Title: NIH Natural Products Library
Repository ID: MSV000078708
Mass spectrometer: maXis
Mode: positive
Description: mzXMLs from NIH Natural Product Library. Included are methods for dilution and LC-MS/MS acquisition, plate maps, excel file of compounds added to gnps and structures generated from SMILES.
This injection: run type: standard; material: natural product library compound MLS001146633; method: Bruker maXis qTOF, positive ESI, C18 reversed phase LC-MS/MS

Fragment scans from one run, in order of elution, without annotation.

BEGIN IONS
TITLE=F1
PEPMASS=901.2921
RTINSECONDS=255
98.8574 12
132.0832 9
156.9456 9
187.0898 12
189.0194 13
191.0773 11
213.0605 9
213.1033 81
213.9970 10
214.0232 11
214.0969 9
215.1082 11
238.0969 79
298.0652 28
332.1386 9
332.2112 11
333.1332 10
357.7885 10
394.1501 10
442.6737 10
462.1473 100
462.2013 22
463.1478 23
464.1503 19
483.1080 9
491.2028 18
492.1995 9
496.1079 10
END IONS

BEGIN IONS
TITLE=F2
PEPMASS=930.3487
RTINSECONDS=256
123.9592 6
147.9863 6
157.8770 7
185.8423 6
187.0830 5
212.2247 6
213.1015 100
213.9009 7
214.1050 12
238.0961 27
239.1019 17
245.1318 6
293.1240 7
298.0674 28
299.0728 10
332.1314 7
338.7730 6
342.1258 6
461.8035 5
462.1482 96
463.1528 23
464.1468 12
477.0464 6
491.2067 33
492.2141 18
575.0659 5
756.3491 6
804.0809 6
END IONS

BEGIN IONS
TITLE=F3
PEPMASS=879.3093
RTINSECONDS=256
139.1236 16
146.0389 13
149.9930 14
191.0713 100
191.1200 41
192.0800 32
193.0753 16
250.0984 10
275.8214 10
276.0925 13
277.0888 10
278.0736 12
328.9941 10
351.1336 12
440.1665 60
441.1711 32
442.1604 12
491.2015 22
492.2072 20
493.2174 20
494.9560 13
496.1035 15
507.1582 10
637.6088 14
671.9467 10
781.0973 15
868.7957 14
874.7308 11
END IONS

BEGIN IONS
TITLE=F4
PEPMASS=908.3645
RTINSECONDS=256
98.1227 8
130.0700 9
132.0146 7
132.0811 56
133.0858 12
159.0900 16
160.0979 10
163.0808 8
170.0622 7
187.0880 100
188.0944 8
191.0682 49
191.1179 25
209.0933 7
265.1347 7
293.1245 15
310.1519 25
318.1614 40
319.1663 9
346.1562 60
347.1629 24
440.1624 25
441.1623 14
444.2451 9
469.2204 24
470.2271 16
491.2044 26
492.2115 10
END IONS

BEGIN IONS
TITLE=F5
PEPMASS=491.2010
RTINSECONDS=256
117.0601 44
130.0669 87
131.0627 35
132.0832 76
161.0765 28
162.9715 49
176.0287 49
188.0930 34
206.0452 43
213.0576 36
217.0474 36
237.0656 65
238.0488 31
273.1110 45
287.0259 23
304.1156 32
306.9091 20
320.7898 33
332.1447 100
333.1369 25
378.1006 16
396.1203 36
462.0473 35
473.1422 45
473.2028 23
474.1819 43
474.2164 31
485.5608 28
END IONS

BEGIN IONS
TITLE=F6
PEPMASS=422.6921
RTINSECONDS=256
106.0175 12
115.0492 18
124.0811 15
130.0640 65
132.0809 100
133.0831 26
142.0641 13
144.0793 13
156.0816 13
157.0853 13
159.0922 12
161.0692 15
162.0581 14
171.0925 23
182.0632 11
184.0694 14
187.0898 23
199.0866 12
203.0791 11
242.0606 12
283.1258 18
299.0177 15
313.2137 13
317.2173 11
322.1351 13
330.1746 24
376.1526 11
377.1607 12
END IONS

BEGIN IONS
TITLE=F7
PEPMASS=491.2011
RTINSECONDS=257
101.9424 10
130.0653 24
132.0853 10
146.0628 14
159.0218 10
169.0953 9
200.0836 10
213.9153 11
227.0807 14
229.0820 12
238.0762 10
245.1138 9
285.0901 8
299.9335 9
303.1200 13
342.1365 13
344.1310 9
350.8685 10
380.1308 11
382.1007 14
384.0836 12
404.2139 10
422.1429 12
433.8279 11
446.1809 9
473.2084 15
488.2480 9
491.2078 100
END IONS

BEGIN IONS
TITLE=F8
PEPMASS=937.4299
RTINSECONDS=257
101.9564 26
102.8789 23
110.8775 26
130.0596 21
132.0832 84
133.0857 47
153.8145 27
159.0946 27
161.0941 28
187.0870 100
187.1468 30
188.0873 27
288.9068 25
293.1476 21
294.1366 23
310.1661 65
311.1562 26
318.1593 42
346.1540 73
428.8923 34
429.0984 31
454.9894 21
467.1906 21
470.2412 23
491.1918 23
491.2225 51
699.6413 32
735.6108 23
END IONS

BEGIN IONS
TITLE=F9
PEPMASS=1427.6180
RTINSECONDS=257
222.0813 10
237.0638 7
241.9179 7
243.0336 13
247.0245 9
271.0097 8
357.9952 14
394.3670 9
403.2181 12
410.1174 9
461.1318 7
466.3564 8
484.1317 8
491.1461 10
491.2073 100
491.2626 10
492.2130 47
493.2074 13
529.7059 9
542.0995 9
552.1597 9
900.2482 8
962.2071 11
964.2971 11
979.5087 8
1043.8873 9
1200.6621 13
1267.6447 9
END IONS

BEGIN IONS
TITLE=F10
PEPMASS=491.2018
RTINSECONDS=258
130.0661 32
176.0576 23
207.8776 16
218.8955 26
226.9392 22
227.0502 11
238.0885 23
240.8357 24
249.0181 16
300.0956 14
301.2069 16
313.2100 24
318.1287 28
324.1169 17
330.1681 23
332.1420 15
336.1221 22
343.1276 24
360.1261 23
386.1303 14
409.4488 17
443.3772 15
473.1505 29
473.1938 14
474.1901 21
486.8727 10
489.3042 17
491.2070 100
END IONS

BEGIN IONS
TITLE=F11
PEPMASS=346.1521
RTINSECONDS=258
106.9067 30
127.1661 35
130.0657 100
131.0785 35
132.0852 28
135.0804 35
159.0871 50
204.9979 28
212.0506 8
215.0871 24
276.0261 34
END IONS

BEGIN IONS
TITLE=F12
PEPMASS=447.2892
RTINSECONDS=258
132.0804 50
133.0914 32
140.1254 20
154.0689 33
156.0864 29
185.1131 34
200.0470 28
232.1013 27
270.9901 36
272.8707 33
275.1572 26
309.1584 17
332.8606 31
335.1085 35
341.2389 14
365.0224 39
391.0974 24
400.0433 18
439.1003 29
447.2917 100
END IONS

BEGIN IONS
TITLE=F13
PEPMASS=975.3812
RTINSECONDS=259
192.9387 29
213.1010 41
238.0916 24
361.1806 33
369.1297 32
452.8778 24
489.1721 25
491.2036 27
500.1988 27
507.0593 23
507.1788 100
508.1848 22
510.4801 23
519.9216 36
540.1089 27
540.7382 29
585.3631 43
649.6000 41
652.9116 26
680.6934 44
701.6855 32
713.2523 26
768.0798 36
822.6922 41
838.0162 24
838.3331 23
847.8220 34
935.6490 27
END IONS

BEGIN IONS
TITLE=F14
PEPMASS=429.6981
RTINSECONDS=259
105.0707 64
115.0574 36
117.0637 36
118.0570 27
129.9122 41
130.0669 41
131.0694 28
132.0831 100
133.0847 72
144.0827 39
150.0392 26
150.0928 36
162.0479 32
168.0826 31
169.0824 31
170.0828 32
172.1108 32
174.8765 32
187.0868 29
202.9655 28
215.0801 39
233.1242 28
256.1189 28
265.8415 31
300.8823 31
302.1022 28
321.1354 26
372.1754 28
END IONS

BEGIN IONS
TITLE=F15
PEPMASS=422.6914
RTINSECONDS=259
105.0702 5
115.0569 3
117.0603 6
120.9398 3
130.0662 49
131.0728 9
132.0819 100
133.0868 10
144.0817 30
145.0881 5
154.0665 5
156.0799 5
158.0911 4
159.0923 4
160.0919 7
162.0559 4
170.0699 3
171.0937 10
172.0959 4
173.1083 8
184.9698 3
199.0884 5
244.1367 6
269.1023 4
283.1254 4
284.1310 4
318.1739 4
376.1730 5
END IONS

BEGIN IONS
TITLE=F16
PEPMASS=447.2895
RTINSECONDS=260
112.0754 52
132.0783 90
155.1258 81
158.0697 100
179.8892 63
189.1400 63
190.9316 75
191.0553 75
195.0040 73
200.0304 46
255.0501 48
258.9138 40
263.7270 88
275.7190 23
277.9642 35
298.8389 54
319.8603 21
340.0602 79
340.1740 13
390.0988 54
END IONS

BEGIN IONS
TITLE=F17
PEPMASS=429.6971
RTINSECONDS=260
117.0537 36
127.0608 47
130.0670 38
132.0826 100
134.0600 42
143.0884 27
144.0853 38
160.0728 32
161.8708 49
168.0895 44
169.0774 37
170.1094 41
172.1215 32
186.9320 27
214.0786 45
231.1172 35
283.1447 50
285.1476 36
286.1769 7
291.1137 31
315.2213 25
316.1230 53
318.1610 15
324.1495 29
324.9419 7
325.1393 25
349.1786 32
372.1913 38
END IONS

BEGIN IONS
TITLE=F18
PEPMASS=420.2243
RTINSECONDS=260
108.0478 14
115.0594 19
124.0856 14
130.0662 82
131.0716 20
132.0169 14
132.0813 100
132.8850 15
144.0810 35
146.0582 12
156.0841 17
159.0885 12
162.0531 16
171.0890 13
172.0875 15
173.1099 12
187.0963 20
188.0698 14
199.0878 14
222.9099 14
280.8619 14
283.1146 13
325.1644 15
330.1528 23
331.1566 14
341.1348 17
357.1000 12
376.1837 14
END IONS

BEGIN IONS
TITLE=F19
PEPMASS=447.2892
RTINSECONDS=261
126.9464 51
130.0667 57
132.0787 100
132.0964 49
134.9048 49
144.0815 45
168.0851 65
191.0664 65
195.0846 55
212.7819 51
225.9123 70
230.1409 51
256.9832 48
284.1034 43
289.1712 48
295.9456 48
302.0472 59
302.0957 58
305.1788 65
308.1278 49
309.8871 68
322.8609 64
324.8774 64
325.0424 78
339.0590 59
339.2166 54
368.8201 61
408.8213 54
END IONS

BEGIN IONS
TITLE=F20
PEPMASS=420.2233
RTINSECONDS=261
96.0187 14
112.0797 15
115.0511 12
117.0558 12
129.0731 18
130.0658 46
132.0807 100
133.0847 16
144.0794 21
149.0318 21
154.0593 17
156.0826 15
157.0878 15
158.0397 17
160.9201 10
171.0942 19
187.0899 27
188.0712 14
199.0829 15
226.9515 14
244.1337 13
245.1298 16
277.1320 16
288.8701 10
312.8970 16
318.1753 13
322.1353 16
341.1401 14
END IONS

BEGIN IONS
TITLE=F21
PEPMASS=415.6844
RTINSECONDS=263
130.0667 54
131.0717 27
132.0824 100
144.0780 36
149.1288 22
153.0996 24
158.0645 24
159.0898 24
163.1112 24
170.0683 33
183.1012 21
187.0815 26
188.0748 25
190.0798 28
196.9402 23
232.1468 35
242.0914 24
244.1209 27
254.0845 22
258.1071 22
270.1324 38
274.1380 31
283.0908 23
302.1922 25
304.1918 26
329.8970 25
355.1353 25
390.0826 26
END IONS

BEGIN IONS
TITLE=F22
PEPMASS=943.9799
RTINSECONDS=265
191.1189 27
251.1085 23
264.1024 28
273.9805 21
391.8466 26
396.1487 24
439.0607 16
474.7635 31
491.9947 20
494.8374 33
543.7613 36
558.0698 21
559.8201 39
579.0160 17
606.8123 19
624.0832 27
637.2632 25
640.8506 23
651.8864 22
658.1363 22
682.7997 18
685.7621 16
740.5983 23
752.6658 14
763.7744 19
815.4774 21
818.6576 25
943.9805 100
END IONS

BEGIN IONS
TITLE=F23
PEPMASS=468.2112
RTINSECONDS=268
96.9767 7
103.0568 7
118.0688 7
119.0518 7
129.9713 8
130.0641 41
132.0822 100
133.0858 17
144.0829 7
145.0689 7
148.0834 13
152.0599 7
159.0928 30
179.0973 7
185.0719 9
187.0832 9
221.0260 7
245.1703 7
256.1004 7
257.1116 15
269.1082 70
270.1122 12
271.1203 17
283.1280 10
297.1108 7
298.1309 9
432.1780 10
449.1938 16
END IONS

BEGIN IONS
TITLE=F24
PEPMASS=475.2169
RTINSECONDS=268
117.0687 43
130.0657 72
131.0721 37
132.0032 30
132.0803 100
133.0823 55
134.9094 37
145.0881 30
171.0953 64
173.1099 35
186.8722 35
187.0954 29
187.1280 49
190.0717 30
199.0911 39
227.1315 44
260.1419 42
266.8032 49
275.1080 30
291.0798 43
312.1440 30
313.1435 36
322.1561 27
324.1639 28
330.1614 30
331.1711 30
360.0737 30
411.8692 30
END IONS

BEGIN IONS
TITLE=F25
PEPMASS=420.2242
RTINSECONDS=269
132.0786 100
156.0817 28
196.9711 35
214.8948 32
221.0832 35
232.8542 34
238.8357 5
281.8735 18
304.2130 38
341.1364 18
345.2179 27
417.2182 23
END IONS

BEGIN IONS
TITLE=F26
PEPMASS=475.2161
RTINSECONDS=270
121.0996 13
122.1422 17
124.0744 15
130.0393 13
130.0641 38
132.0824 100
133.0883 12
143.0669 12
144.0823 37
145.0880 11
148.0735 13
167.0930 12
187.0867 21
188.0929 14
197.0771 11
199.0919 13
216.0954 17
228.8533 14
236.1609 11
257.1106 13
283.1167 27
297.1243 12
303.0786 12
328.8568 12
330.1658 27
396.9763 11
398.8740 11
443.2278 12
END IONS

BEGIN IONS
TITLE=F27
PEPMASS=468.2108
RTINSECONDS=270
120.1160 22
124.0700 19
130.0659 21
132.0823 100
133.0810 18
148.0711 19
159.0962 23
175.0662 16
187.0889 23
215.0843 15
227.1158 17
228.1402 17
229.1183 24
241.1263 19
245.0299 17
269.1112 60
270.1057 15
270.1240 19
273.1306 18
285.0903 21
301.1276 17
315.1363 17
320.1448 18
343.1609 24
437.3257 18
447.2287 17
449.2049 16
450.2052 17
END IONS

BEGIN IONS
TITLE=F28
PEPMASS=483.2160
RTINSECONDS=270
115.0574 28
117.0622 25
130.0630 29
132.0191 27
132.0809 100
133.0883 30
156.9456 34
170.0621 27
171.0894 40
182.0927 27
185.1077 53
187.0952 31
191.1185 25
199.0659 35
200.0950 28
205.0721 34
218.0455 39
228.1372 27
294.1134 26
295.1310 25
297.1037 25
307.1226 30
310.1006 27
327.1375 29
328.1432 45
335.1523 30
347.1989 30
363.1390 33
END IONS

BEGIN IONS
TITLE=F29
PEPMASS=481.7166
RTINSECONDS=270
115.0541 10
130.0661 15
132.0827 100
133.0857 17
144.0833 10
158.0921 10
171.0925 12
178.0917 9
185.0753 12
187.0910 12
201.0364 9
204.0811 11
245.8718 10
245.9248 10
254.8942 12
258.8496 10
272.1349 10
286.1060 10
288.1464 10
299.9234 14
307.1233 10
314.0843 12
337.1484 16
345.1363 10
348.9032 12
377.2805 10
382.1366 10
475.1877 12
END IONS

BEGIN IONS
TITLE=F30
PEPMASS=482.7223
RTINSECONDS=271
130.0652 83
131.0649 31
132.0799 100
134.0922 14
158.0921 15
158.8813 16
159.0987 28
183.0938 15
213.1036 16
253.1907 17
273.1142 17
282.1055 15
285.1356 17
287.1168 15
295.1292 18
296.1161 17
297.1311 21
298.1495 30
307.1220 35
308.1445 18
310.1041 16
312.0734 15
326.1318 25
358.8696 16
379.9099 15
381.1912 20
422.1840 17
460.2133 15
END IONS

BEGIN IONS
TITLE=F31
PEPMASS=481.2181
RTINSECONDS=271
108.0912 22
117.0622 18
130.0672 29
130.8736 21
131.0732 16
131.9573 16
132.0821 100
139.1142 22
158.0971 16
159.0880 17
162.0504 17
168.0742 18
169.0747 16
187.0937 17
188.0874 16
201.1182 18
249.1469 18
273.1668 16
277.9209 17
283.1177 16
284.0930 19
288.1599 17
296.1267 16
297.0968 16
300.1475 17
307.1127 17
326.1339 19
429.2018 20
END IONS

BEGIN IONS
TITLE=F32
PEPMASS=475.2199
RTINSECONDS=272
117.0572 5
124.0750 5
130.0665 16
132.0822 100
133.0850 17
144.0824 15
154.0657 5
156.0819 4
159.0920 5
171.0914 6
187.0858 9
199.0892 5
271.1280 4
283.1231 13
285.1407 3
305.1298 3
323.1223 3
330.1626 5
END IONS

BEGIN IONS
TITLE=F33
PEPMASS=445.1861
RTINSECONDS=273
105.0687 8
114.1220 5
132.0849 12
156.1312 9
172.0351 5
184.1557 6
189.8877 5
221.0829 8
229.1905 5
230.9263 5
234.0910 100
234.9744 4
235.0929 36
235.1708 4
236.0957 6
236.1645 7
246.1776 3
279.8851 8
293.1101 5
306.1213 8
326.8674 9
331.1561 6
333.9654 4
409.1508 5
443.3143 5
END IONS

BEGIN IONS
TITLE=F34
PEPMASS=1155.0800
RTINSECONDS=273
120.9878 17
129.9870 19
234.0877 100
235.0923 23
305.0740 21
384.8954 20
427.2617 15
462.1368 24
561.9634 16
578.8182 17
788.8307 16
791.7457 21
818.9573 14
833.1203 19
835.0114 17
845.6849 14
846.7328 22
894.8284 30
904.6907 16
914.6492 16
918.1618 20
931.0886 15
943.9889 20
943.9974 42
944.9770 14
945.7269 14
971.4094 14
1042.5825 15
END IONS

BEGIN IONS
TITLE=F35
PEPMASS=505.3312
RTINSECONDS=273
172.9709 80
189.1264 67
191.8620 55
222.0131 59
228.2032 94
230.1074 94
255.1833 80
295.1308 76
296.0638 82
297.2442 53
300.2956 55
310.1390 75
324.8554 84
325.1209 47
327.0581 100
341.0220 35
347.2506 65
360.8743 73
399.8562 67
400.0592 39
415.1266 100
433.5129 22
489.1985 57
502.2484 41
502.4045 75
503.4088 61
503.4400 29
503.7482 59
END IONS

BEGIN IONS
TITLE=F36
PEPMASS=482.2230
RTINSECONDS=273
103.0486 16
117.0578 14
124.0756 17
130.0654 32
132.0825 100
133.0858 25
142.0118 20
156.0765 17
159.0896 17
163.0629 14
168.0823 36
169.0719 16
170.0918 16
179.0784 16
181.0735 16
187.0960 15
217.0971 17
285.1405 17
297.1267 17
311.1528 15
326.1265 15
328.1280 16
338.1136 16
356.1562 17
364.1369 16
421.3051 23
444.1612 17
460.2220 16
END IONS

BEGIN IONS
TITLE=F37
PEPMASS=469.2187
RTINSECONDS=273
115.0488 32
117.0600 22
118.0656 27
124.0766 29
130.0655 93
131.0808 24
132.0835 100
133.0838 51
144.0851 24
147.1207 29
148.0734 29
159.0919 27
165.0641 25
187.0901 50
198.0477 25
208.9780 24
237.0976 29
261.1132 66
282.1171 25
293.1243 24
300.1370 25
305.1227 32
309.1514 32
326.1265 23
342.8622 32
373.1901 34
443.2137 22
449.2004 30
END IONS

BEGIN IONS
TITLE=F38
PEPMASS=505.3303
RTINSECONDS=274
105.0727 6
112.0289 7
132.0817 7
185.0073 5
207.0489 7
226.8911 7
234.0792 5
250.9090 6
256.1060 4
266.1172 7
268.1405 6
269.0701 5
273.1698 6
285.8196 4
286.0922 6
296.0682 6
331.2138 5
374.8176 6
377.9259 5
380.8605 6
382.8128 6
400.7838 4
447.2997 4
450.8636 7
457.1824 5
488.2478 5
503.0155 5
505.3363 100
END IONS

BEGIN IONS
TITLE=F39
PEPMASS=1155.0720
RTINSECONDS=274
149.0315 27
234.0895 100
235.0960 39
236.1055 36
252.1053 20
403.1660 24
410.8229 29
459.1122 20
470.4957 21
473.8300 19
627.6910 21
642.0482 22
655.2015 18
676.3950 21
740.9750 22
768.7523 22
771.1159 22
808.0181 27
817.3571 20
831.1103 29
857.5792 35
875.1710 33
892.8285 29
944.0013 29
944.9430 27
944.9891 29
971.4274 24
1110.6392 20
END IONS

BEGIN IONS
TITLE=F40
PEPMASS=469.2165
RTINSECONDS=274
119.8629 22
130.0596 19
132.0824 100
146.0627 19
157.0750 19
158.0594 31
159.0920 22
169.0771 17
180.0063 19
185.0723 22
187.0895 26
206.9201 17
214.9352 15
222.9540 16
234.0823 18
257.0879 17
261.1088 30
262.1218 22
269.1125 19
285.1134 18
294.1057 25
298.1355 22
305.1260 19
313.1323 17
346.1941 21
418.1773 19
433.1646 18
466.3260 18
END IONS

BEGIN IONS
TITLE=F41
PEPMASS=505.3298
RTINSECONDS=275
119.9633 4
132.0856 3
167.0466 3
201.0673 4
201.0956 4
220.8699 3
254.9830 3
272.3120 4
276.8699 4
293.9319 3
295.1137 3
296.0752 3
333.2746 3
336.6659 4
338.8936 3
342.3906 3
390.0196 3
416.8721 3
427.9320 3
430.2908 3
436.1067 4
437.1423 4
450.4118 4
464.2570 5
465.0378 3
484.1799 4
484.8282 3
505.3337 100
END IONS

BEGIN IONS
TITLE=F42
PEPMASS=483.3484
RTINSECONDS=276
105.0707 14
114.8866 14
121.9662 14
130.0659 40
131.0717 17
132.0833 100
133.0891 30
133.1052 19
135.0456 14
146.0604 14
156.0839 14
157.0751 16
162.0511 19
168.0824 25
169.0754 16
170.0898 16
185.1059 13
187.0898 14
204.0842 18
215.0816 16
283.1318 17
284.1219 15
293.1169 15
297.1421 14
320.1276 24
323.1107 14
325.1424 13
460.2262 16
END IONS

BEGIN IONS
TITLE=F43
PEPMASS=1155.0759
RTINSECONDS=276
216.2036 35
227.9868 27
234.0903 100
235.0914 74
236.0904 25
236.1699 26
463.8154 24
537.8309 20
565.9098 22
612.5998 18
622.7199 19
630.0472 26
646.1196 16
729.3625 19
774.6741 25
776.6419 15
781.3135 27
815.8560 17
866.8308 18
890.0124 27
922.1281 28
925.3401 14
943.9911 77
944.9802 28
945.0475 29
945.8615 22
945.9900 14
962.6517 17
END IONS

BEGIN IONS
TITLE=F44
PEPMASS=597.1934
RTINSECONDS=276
104.0044 33
136.0443 37
146.0219 100
155.0413 36
216.0397 33
216.9153 33
227.0891 34
240.9006 29
247.0808 34
262.0937 37
264.0855 34
266.0816 38
291.1133 34
292.0922 37
300.8857 36
309.8972 29
315.2491 33
316.0518 43
320.0969 45
329.1707 29
331.2104 33
360.2620 32
372.9168 51
431.8114 39
446.0296 39
454.1285 33
463.1299 29
594.8681 31
END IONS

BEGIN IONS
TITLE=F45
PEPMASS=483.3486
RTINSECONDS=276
115.0560 12
117.0579 13
118.0613 8
124.0815 7
130.0663 44
131.0716 14
132.0821 100
133.0865 19
133.9747 10
155.0786 7
156.0828 11
158.0987 11
159.0954 20
162.0575 12
168.0807 11
170.0947 9
184.0988 8
185.0563 8
187.0854 28
191.0690 8
213.1012 10
241.1027 9
273.1011 9
284.1184 9
297.1501 13
298.1329 9
307.1270 9
320.1469 11
END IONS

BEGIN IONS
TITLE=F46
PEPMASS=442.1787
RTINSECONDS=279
102.1335 5
114.8676 5
120.9070 4
128.9093 4
130.0676 5
132.0816 14
177.1396 4
179.9987 5
182.8618 4
195.0176 5
213.0345 4
233.9883 5
234.0894 100
234.2137 4
235.0908 11
250.0559 4
253.2194 5
270.0640 5
283.1280 5
298.1615 5
306.1321 4
307.1359 6
345.1920 4
354.9032 4
371.1016 6
372.1068 4
376.2377 4
410.1704 4
END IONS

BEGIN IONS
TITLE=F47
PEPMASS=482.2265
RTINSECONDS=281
119.0407 27
132.0803 100
133.0866 25
136.0745 26
139.1211 27
140.1489 27
156.0764 24
157.0526 25
157.0726 20
163.0531 26
168.0822 33
169.0771 22
171.0835 26
212.1258 23
223.0968 23
250.1845 27
300.1610 36
304.1013 24
315.1183 22
319.1506 23
325.1387 23
341.0549 27
344.1937 25
346.1683 33
372.1714 23
428.1446 21
460.1902 22
477.2372 29
END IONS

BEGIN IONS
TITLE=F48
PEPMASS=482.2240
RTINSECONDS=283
97.9965 26
101.0642 36
129.0562 43
130.0635 39
131.0763 34
132.0842 100
133.0823 41
146.0648 35
149.0754 40
159.0934 48
168.0565 34
168.2166 34
187.0826 38
188.0874 27
197.0631 39
201.0684 67
224.0939 31
260.8773 35
279.1000 34
297.1380 28
313.1714 34
314.9914 27
318.1395 29
353.0681 27
369.1829 30
385.1885 37
453.0516 39
462.9417 30
END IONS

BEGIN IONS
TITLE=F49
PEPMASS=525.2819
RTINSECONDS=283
130.0634 67
131.0945 36
132.0816 100
133.0892 39
159.0520 34
159.0931 34
168.1778 26
186.1215 34
187.0912 47
188.0792 22
188.1393 24
215.1573 32
226.9543 28
227.0773 36
229.0490 46
272.8873 29
279.0601 34
293.1341 39
313.9114 24
319.8885 30
349.1931 30
374.2134 31
385.2119 31
385.8528 43
401.9445 41
409.8437 23
413.9233 29
482.3775 31
END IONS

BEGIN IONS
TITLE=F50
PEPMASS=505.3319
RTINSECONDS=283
107.0448 39
132.0831 38
140.0854 24
155.0612 41
203.1074 31
227.1252 46
242.1627 33
244.0961 45
262.0519 26
277.9408 41
279.1200 30
287.1270 38
288.1204 33
289.1220 35
294.8472 24
295.2198 28
297.2615 40
298.2196 24
306.9055 42
331.1201 32
332.8934 11
332.9551 30
338.1687 18
348.9254 4
464.8836 28
503.1947 27
503.3158 100
505.3326 59
END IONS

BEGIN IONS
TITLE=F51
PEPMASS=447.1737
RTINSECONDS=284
95.9738 26
108.0353 8
114.0499 14
144.0805 17
148.0711 8
166.9670 15
170.0985 16
188.1284 14
207.0836 12
207.1552 21
234.0865 16
235.0863 100
236.0971 11
237.1713 10
249.1439 14
266.0526 5
270.9182 16
275.9337 11
276.9563 10
332.0552 14
341.2428 10
363.0594 6
376.0214 12
416.0601 7
END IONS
